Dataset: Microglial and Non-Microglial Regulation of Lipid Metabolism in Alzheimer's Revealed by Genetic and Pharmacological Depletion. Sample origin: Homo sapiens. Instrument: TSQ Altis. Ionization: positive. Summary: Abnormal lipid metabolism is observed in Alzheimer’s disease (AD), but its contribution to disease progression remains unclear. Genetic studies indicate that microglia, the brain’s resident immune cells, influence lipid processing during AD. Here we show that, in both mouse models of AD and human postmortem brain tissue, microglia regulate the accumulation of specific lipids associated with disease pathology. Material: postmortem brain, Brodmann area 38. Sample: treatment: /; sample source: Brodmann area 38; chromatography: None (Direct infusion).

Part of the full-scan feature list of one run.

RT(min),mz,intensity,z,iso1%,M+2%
0.17,296.1,7.1e5,-,-,-
0.17,505.2,7.0e5,-,-,-
0.17,536.3,7.0e5,-,-,-
0.17,507.3,6.7e5,-,-,-
0.17,226.0,5.7e5,-,-,-
0.17,451.2,4.7e5,-,-,-
0.17,331.1,4.1e5,-,-,-
0.17,535.4,3.4e5,-,-,-
0.19,262.1,7.4e6,-,-,-
0.19,284.0,4.6e6,-,-,-
0.19,213.0,3.3e6,-,-,-
0.19,385.2,2.0e6,1,25,18
0.19,384.2,1.8e6,-,-,-
0.19,311.2,1.5e6,-,-,-
0.19,215.0,1.3e6,-,-,-
0.19,283.2,1.3e6,-,-,-
0.19,526.4,1.2e6,1,38,-
0.19,538.3,1.2e6,-,-,-
0.19,503.3,1.1e6,1,39,-
0.19,237.1,1.0e6,1,21,-
0.19,537.3,8.7e5,-,-,-
0.19,212.1,8.4e5,-,-,-
0.19,598.5,6.2e5,-,-,-
0.19,312.1,5.8e5,-,-,-
0.19,599.4,5.1e5,-,-,-
0.19,395.2,5.0e5,-,-,-
0.19,394.3,4.7e5,-,-,-
0.19,532.4,3.3e5,-,-,-
0.20,251.1,1.6e6,-,-,-
0.20,452.3,1.4e6,-,-,-
0.20,302.2,1.3e6,-,-,-
0.20,259.0,1.1e6,1,22,-
0.20,303.1,1.1e6,-,-,-
0.20,453.2,1.0e6,1,20,-
0.20,275.1,1.0e6,1,11,-
0.20,358.1,8.2e5,-,-,-
0.20,570.4,8.0e5,1,40,-
0.20,521.3,6.6e5,-,-,-
0.20,485.3,4.9e5,-,-,-
0.20,484.3,4.2e5,-,-,-
0.20,290.1,3.7e5,-,-,-
0.21,253.1,1.8e6,1,16,-
0.21,532.3,1.5e6,1,29,-
0.21,340.2,1.2e6,-,-,-
0.21,339.2,1.1e6,-,-,-
0.21,569.4,9.7e5,-,-,-
0.21,351.2,7.2e5,-,-,-
0.21,568.3,6.5e5,-,-,-
0.21,341.1,6.1e5,-,-,-
0.21,596.4,5.1e5,-,-,-
0.21,415.2,5.0e5,-,-,-
0.21,402.3,4.8e5,1,32,-
0.21,436.3,4.5e5,-,-,-
0.21,258.1,4.1e5,-,-,-
0.21,383.2,3.9e5,-,-,-
0.21,437.2,3.7e5,-,-,-
0.21,441.2,3.3e5,-,-,-
0.23,332.3,2.8e6,1,29,-
0.23,552.3,2.0e6,1,51,30
0.23,206.0,1.3e6,-,-,-
0.23,393.2,8.7e5,-,-,-
0.23,562.3,7.3e5,-,-,-
0.23,443.2,6.6e5,-,-,-
0.23,442.1,5.9e5,-,-,-
0.23,228.1,5.4e5,-,-,-
0.23,563.4,5.0e5,-,-,-
0.23,345.1,4.9e5,-,-,-
0.23,478.3,4.5e5,-,-,-
0.23,397.3,4.2e5,-,-,-
0.23,372.2,4.2e5,1,38,11
0.23,465.1,3.4e5,-,-,-
0.24,551.4,2.0e6,-,-,-
0.24,297.1,1.8e6,-,-,-
0.24,584.3,1.2e6,1,46,-
0.24,489.3,1.1e6,1,29,-
0.24,583.4,1.1e6,-,-,-
0.24,488.3,9.2e5,-,-,-
0.24,405.2,9.0e5,1,17,-
0.24,202.1,8.4e5,-,-,-
0.24,360.2,8.3e5,-,-,-
0.24,416.2,7.8e5,-,-,-
0.24,450.4,6.1e5,-,-,-
0.24,359.2,5.9e5,-,-,-
0.24,314.2,5.7e5,-,-,-
0.24,550.7,5.5e5,-,-,-
0.24,404.3,4.8e5,-,-,-
0.24,428.2,3.6e5,-,-,-
0.24,451.2,3.6e5,-,-,-
0.25,283.1,1.9e6,-,-,-
0.25,399.2,1.1e6,-,-,-
0.25,494.3,8.7e5,-,-,-
0.25,385.2,8.6e5,-,-,-
0.25,431.2,6.7e5,1,28,16
0.25,255.1,6.2e5,-,-,-
0.25,271.1,5.9e5,-,-,-
0.25,256.1,5.8e5,-,-,-
0.25,200.2,5.8e5,-,-,-
0.25,493.4,4.2e5,-,-,-
0.25,409.2,4.2e5,1,31,-
0.25,270.2,4.1e5,-,-,-
0.25,476.0,3.8e5,-,-,-
0.25,307.2,3.5e5,-,-,-
0.25,477.3,3.5e5,-,-,-
0.27,265.1,2.6e6,1,19,-
0.27,214.2,1.9e6,-,-,-
0.27,501.4,1.3e6,-,-,-
0.27,317.1,1.3e6,1,32,-
0.27,502.4,1.2e6,-,-,-
0.27,446.3,1.2e6,-,-,-
0.27,353.1,1.1e6,-,-,-
0.27,535.3,1.0e6,1,52,-
0.27,415.3,8.8e5,-,-,-
0.27,215.0,8.1e5,-,-,-
0.27,469.2,7.3e5,1,26,-
0.27,376.2,5.5e5,-,-,-
0.27,487.3,5.3e5,-,-,-
0.27,319.1,4.2e5,-,-,-
0.28,365.1,1.9e7,-,-,-
0.28,207.0,1.4e6,1,12,-
0.28,235.1,1.3e6,1,19,-
0.28,206.1,1.0e6,-,-,-
0.28,211.1,9.7e5,-,-,-
0.28,566.4,9.2e5,1,43,-
0.28,364.2,8.5e5,-,-,-
0.28,295.1,8.4e5,-,-,-
0.28,368.3,8.2e5,-,-,-
0.28,417.2,7.7e5,1,43,-
0.28,253.1,7.0e5,-,-,-
0.28,547.3,6.9e5,-,-,-
0.28,391.2,6.7e5,1,43,-
0.28,480.2,6.0e5,1,49,-
0.28,275.1,5.9e5,-,-,-
0.28,393.1,5.8e5,-,-,-
0.28,288.1,5.2e5,-,-,-
0.28,520.3,5.1e5,-,-,-
0.28,250.1,3.8e5,-,-,-
0.28,479.3,3.8e5,-,-,-
0.28,310.2,3.2e5,-,-,-
0.29,337.1,4.4e6,1,31,7
0.29,321.1,2.9e6,1,25,14
0.29,589.4,1.8e6,1,38,22
0.29,299.1,1.8e6,1,30,-
0.29,225.0,1.3e6,-,-,-
0.29,273.1,1.2e6,-,-,-
0.29,360.3,8.4e5,-,-,-
0.29,512.3,7.5e5,1,28,26
0.29,224.0,7.2e5,-,-,-
0.29,453.4,6.1e5,-,-,-
0.29,377.1,5.3e5,-,-,-
0.29,466.3,5.0e5,1,46,-
0.29,454.2,3.9e5,-,-,-
0.29,419.3,3.8e5,-,-,-
0.29,599.3,3.7e5,-,-,-
0.29,361.2,3.6e5,-,-,-
0.31,301.1,4.6e6,1,14,-
0.31,425.2,1.4e6,1,13,-
0.31,247.1,9.0e5,-,-,-
0.31,424.3,7.1e5,-,-,-
0.31,386.2,6.3e5,1,39,-
0.31,587.5,6.2e5,1,34,-
0.31,540.3,6.0e5,1,41,18
0.31,459.3,5.1e5,-,-,-
0.31,447.2,4.7e5,-,-,-
0.31,248.0,4.1e5,-,-,-
0.31,320.1,4.0e5,-,-,-
0.31,539.3,3.8e5,-,-,-
0.31,550.5,3.5e5,-,-,-
0.32,233.0,3.0e6,-,-,-
0.32,471.3,1.5e6,-,-,-
0.32,231.1,1.3e6,-,-,-
0.32,347.2,1.2e6,-,-,-
0.32,232.1,1.1e6,-,-,-
0.32,348.2,1.1e6,-,-,-
0.32,259.0,1.0e6,1,24,-
0.32,551.4,9.0e5,-,-,-
0.32,384.2,7.8e5,-,-,-
0.32,521.3,7.8e5,-,-,-
0.32,552.3,7.4e5,1,19,-
0.32,258.2,7.1e5,-,-,-
0.32,581.4,7.0e5,-,-,-
0.32,409.3,6.3e5,-,-,-
0.32,550.3,6.3e5,-,-,-
0.32,385.2,6.1e5,-,-,-
0.32,329.1,5.7e5,-,-,-
0.32,582.2,4.7e5,-,-,-
0.32,328.3,3.5e5,-,-,-
0.32,423.2,3.3e5,-,-,-
0.33,268.0,2.9e6,-,-,-
0.33,379.2,2.7e6,1,18,-
0.33,311.1,1.5e6,-,-,-
0.33,341.2,1.2e6,-,-,-
0.33,269.0,1.1e6,-,-,-
0.33,416.3,1.1e6,1,28,-
0.33,537.2,1.1e6,-,-,-
0.33,267.1,9.4e5,-,-,-
0.33,415.2,9.2e5,-,-,-
0.33,479.3,8.9e5,1,42,-
0.33,295.1,7.8e5,-,-,-
0.33,465.3,6.1e5,-,-,-
0.33,491.4,5.5e5,1,40,-
0.33,524.3,4.8e5,-,-,-
0.33,580.4,4.0e5,-,-,-
0.35,209.0,2.2e6,1,15,-
0.35,323.1,1.6e6,-,-,-
0.35,230.2,1.4e6,-,-,-
0.35,487.3,1.2e6,1,18,-
0.35,573.5,1.1e6,1,54,-
0.35,251.1,1.1e6,-,-,-
0.35,343.1,1.0e6,1,14,-
0.35,510.2,9.6e5,1,44,-
0.35,394.2,8.9e5,-,-,-
0.35,499.2,6.4e5,-,-,-
0.35,342.3,5.4e5,-,-,-
0.35,266.1,4.7e5,-,-,-
0.35,390.2,4.1e5,-,-,-
0.35,391.2,4.0e5,-,-,-
0.36,559.4,3.8e6,1,28,18
0.36,427.3,2.2e6,1,36,-
0.36,326.3,2.0e6,-,-,-
0.36,297.1,1.5e6,-,-,-
0.36,558.4,1.1e6,-,-,-
0.36,403.3,9.8e5,-,-,-
0.36,429.2,9.4e5,1,29,11
0.36,404.2,7.4e5,-,-,-
0.36,291.1,6.4e5,-,-,-
0.36,325.1,5.5e5,-,-,-
0.36,206.1,4.8e5,-,-,-
0.36,478.2,4.5e5,-,-,-
0.36,402.7,4.5e5,-,-,-
0.36,426.3,3.5e5,-,-,-
0.37,457.3,1.6e6,-,-,-
0.37,235.0,1.5e6,-,-,-
0.37,433.3,1.4e6,-,-,-
0.37,234.1,1.3e6,-,-,-
0.37,286.2,1.1e6,-,-,-
0.37,287.1,1.1e6,1,17,-
0.37,395.1,1.1e6,1,15,-
0.37,518.3,9.5e5,-,-,-
0.37,303.0,9.5e5,-,-,-
0.37,458.2,9.0e5,1,28,-
0.37,302.2,8.4e5,-,-,-
0.37,434.2,7.1e5,-,-,-
0.37,530.3,6.0e5,1,46,-
0.37,202.1,5.5e5,-,-,-
0.37,357.1,4.0e5,-,-,-
0.37,310.2,3.8e5,-,-,-
0.37,536.2,3.8e5,-,-,-
0.39,239.1,5.6e6,1,21,10
0.39,203.9,4.8e6,-,-,-
0.39,545.3,2.8e6,1,31,13
0.39,277.1,1.7e6,1,8,-
0.39,381.1,1.4e6,1,9,-
0.39,544.3,1.3e6,-,-,-
0.39,360.2,1.1e6,-,-,-
0.39,546.2,9.9e5,1,37,27
0.39,359.2,8.8e5,-,-,-
0.39,333.2,8.8e5,-,-,-
0.39,203.0,7.5e5,-,-,-
0.39,272.1,7.2e5,-,-,-
0.39,299.0,6.7e5,-,-,-
0.39,322.1,6.3e5,-,-,-
0.39,569.4,4.9e5,-,-,-
0.39,568.7,3.9e5,-,-,-
0.40,293.1,2.7e6,1,15,24
0.40,323.1,2.1e6,1,19,-
0.40,552.3,1.7e6,1,50,25
0.40,425.4,1.1e6,-,-,-
0.40,537.3,6.0e5,-,-,-
0.40,453.2,5.2e5,1,29,-
0.40,551.3,5.0e5,-,-,-
0.40,492.2,4.6e5,1,45,-
0.40,292.2,4.5e5,-,-,-
0.40,244.1,4.4e5,-,-,-
0.40,536.5,3.8e5,-,-,-
0.40,555.2,3.6e5,-,-,-
0.41,201.0,4.5e6,-,-,-
0.41,237.1,2.0e6,1,27,-
0.41,369.2,1.6e6,1,13,-
0.41,407.2,1.4e6,-,-,-
0.41,574.4,1.3e6,1,45,-
0.41,515.3,1.1e6,-,-,-
0.41,200.2,1.1e6,-,-,-
0.41,290.1,1.0e6,-,-,-
0.41,291.1,9.4e5,-,-,-
0.41,505.2,5.1e5,-,-,-
0.41,451.2,4.9e5,-,-,-
0.41,450.4,4.9e5,-,-,-
0.41,258.1,4.5e5,-,-,-
0.41,591.4,3.5e5,-,-,-
0.43,313.1,2.3e6,-,-,-
0.43,264.1,1.7e6,-,-,-
0.43,230.1,1.6e6,-,-,-
0.43,418.4,1.5e6,1,43,9
0.43,522.3,1.2e6,1,29,25
0.43,408.2,1.2e6,-,-,-
0.43,312.2,9.9e5,-,-,-
0.43,409.2,9.0e5,1,31,12
0.43,329.1,7.9e5,1,13,-
0.43,501.3,7.7e5,-,-,-
0.43,422.2,7.5e5,-,-,-
0.43,521.3,6.0e5,-,-,-
0.43,423.2,5.3e5,-,-,-
0.43,565.4,5.3e5,-,-,-
0.43,236.2,4.2e5,-,-,-
0.43,355.1,3.5e5,-,-,-
0.44,284.0,3.1e6,-,-,-
0.44,321.1,2.7e6,1,16,-
0.44,285.1,2.4e6,1,12,-
0.44,343.1,1.3e6,1,11,11
0.44,405.2,1.2e6,-,-,-
0.44,338.2,1.0e6,-,-,-
0.44,379.2,8.1e5,-,-,-
0.44,339.1,7.6e5,1,18,-
0.44,320.2,7.1e5,-,-,-
0.44,447.2,5.9e5,1,42,-
0.44,589.4,5.7e5,-,-,-
0.44,485.3,5.6e5,-,-,-
0.44,484.3,5.5e5,-,-,-
0.44,487.3,5.3e5,1,32,-
0.44,486.3,5.0e5,-,-,-
0.44,417.3,4.7e5,-,-,-
0.44,540.3,4.3e5,-,-,-
0.44,597.4,4.0e5,-,-,-
0.44,347.1,3.7e5,-,-,-
0.44,517.4,3.5e5,-,-,-
0.45,265.1,2.3e6,1,12,-
0.45,434.3,1.3e6,1,40,9
0.45,327.2,1.1e6,-,-,-
0.45,559.3,9.8e5,-,-,-
0.45,541.1,9.2e5,1,44,-
0.45,256.1,7.5e5,-,-,-
0.45,246.0,7.4e5,-,-,-
0.45,506.3,6.4e5,-,-,-
0.45,573.1,6.3e5,-,-,-
0.45,406.2,6.0e5,-,-,-
0.45,220.0,5.7e5,-,-,-
0.45,376.2,5.1e5,-,-,-
0.45,507.3,4.7e5,-,-,-
0.45,377.2,4.1e5,-,-,-
0.45,573.5,4.0e5,-,-,-
0.45,586.3,3.6e5,-,-,-
0.45,558.0,3.6e5,-,-,-
0.45,519.3,3.3e5,-,-,-
0.47,213.1,2.7e6,1,25,-
0.47,326.3,1.5e6,-,-,-
0.47,242.1,1.2e6,-,-,-
0.47,307.2,8.1e5,-,-,-
0.47,243.0,7.1e5,-,-,-
0.47,564.4,6.7e5,-,-,-
0.47,480.2,5.5e5,1,39,-
0.47,309.1,5.3e5,-,-,-
0.47,391.2,5.0e5,1,19,-
0.47,372.2,4.9e5,1,35,25
0.47,403.4,4.8e5,-,-,-
0.47,511.4,4.8e5,-,-,-
0.47,479.3,4.3e5,-,-,-
0.47,404.2,3.8e5,-,-,-
0.47,308.1,3.4e5,-,-,-
0.47,424.2,3.3e5,-,-,-
0.48,223.1,1.7e6,-,-,-
0.48,350.1,1.7e6,-,-,-
0.48,283.1,1.5e6,-,-,-
0.48,295.1,1.1e6,-,-,-
0.48,351.1,8.1e5,1,10,-
0.48,547.3,7.2e5,-,-,-
0.48,363.3,6.4e5,1,26,-
0.48,442.4,6.1e5,-,-,-
0.48,443.2,5.4e5,1,20,-
0.48,482.2,5.2e5,-,-,-
0.48,200.2,5.2e5,-,-,-
0.48,406.4,5.1e5,-,-,-
0.48,551.3,4.8e5,-,-,-
0.48,579.5,4.6e5,-,-,-
0.48,294.1,4.3e5,-,-,-
0.48,556.2,3.6e5,-,-,-
0.48,414.1,3.4e5,-,-,-
0.49,301.1,2.6e6,1,9,14
0.49,205.0,2.1e6,-,-,-
0.49,206.0,2.0e6,-,-,-
0.49,353.2,1.6e6,1,29,21
0.49,548.2,1.3e6,-,-,-
0.49,235.1,1.1e6,1,25,-
0.49,526.3,1.1e6,1,28,-
0.49,271.1,8.9e5,1,28,-
0.49,549.2,8.6e5,-,-,-
0.49,300.1,8.6e5,-,-,-
0.49,207.0,7.7e5,1,8,-
0.49,237.1,7.0e5,-,-,-
0.49,581.4,6.5e5,1,32,-
0.49,430.3,6.0e5,-,-,-
0.49,401.2,5.8e5,-,-,-
0.49,450.3,4.3e5,1,43,21
0.49,429.3,4.0e5,-,-,-
0.49,431.3,3.4e5,1,41,-
0.49,402.2,3.2e5,-,-,-
0.51,268.0,2.3e6,-,-,-
0.51,209.0,1.8e6,1,16,-
0.51,269.0,1.6e6,1,23,-
0.51,517.3,1.6e6,1,27,-
0.51,291.1,1.1e6,-,-,-
